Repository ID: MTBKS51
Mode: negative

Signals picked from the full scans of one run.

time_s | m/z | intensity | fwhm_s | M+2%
691 | 104.933 | 7.4e0 | 5 | -
692 | 101.940 | 1.7e1 | 5 | -
692 | 146.939 | 1.9e1 | 13 | -
692 | 118.930 | 1.6e1 | 5 | -
692 | 112.985 | 9.1e0 | 7 | -
693 | 134.899 | 1.7e1 | 2 | -
694 | 206.975 | 2.6e1 | 17 | -
694 | 127.939 | 8.3e0 | 10 | -
694 | 188.860 | 6.1e0 | 4 | -
694 | 103.921 | 1.4e1 | 24 | -
694 | 171.871 | 7.1e0 | 4 | -
695 | 187.985 | 1.1e1 | 6 | -
695 | 190.931 | 9.1e0 | 8 | -
695 | 162.983 | 1.9e1 | 6 | -
696 | 125.928 | 3.3e1 | 7 | -
696 | 199.856 | 2.4e1 | 5 | -
696 | 742.463 | 8.1e0 | 4 | -
697 | 144.928 | 3.9e1 | 5 | -
697 | 169.878 | 6.1e0 | 6 | -
697 | 174.877 | 1.5e1 | 6 | -
698 | 741.460 | 1.2e1 | 3 | -
698 | 129.937 | 7.1e0 | 11 | -
698 | 686.476 | 6.1e0 | 4 | -
698 | 104.935 | 7.1e0 | 3 | -
700 | 117.929 | 3.6e1 | 33 | -
700 | 172.868 | 1.6e1 | 4 | -
700 | 173.876 | 1.6e1 | 8 | -
700 | 742.493 | 8.1e0 | 4 | -
700 | 135.900 | 7.1e0 | 8 | -
701 | 137.011 | 3.9e1 | 29 | -
701 | 145.931 | 2.1e1 | 9 | -
701 | 127.935 | 1.5e1 | 4 | -
701 | 134.897 | 1.3e1 | 5 | -
701 | 136.896 | 7.3e0 | 4 | -
702 | 265.149 | 5.7e1 | 4 | -
703 | 183.017 | 1.2e1 | 3 | -
703 | 129.928 | 4.1e0 | 5 | -
703 | 114.938 | 2.0e1 | 9 | -
703 | 174.867 | 1.9e1 | 4 | -
703 | 187.977 | 8.1e0 | 3 | -
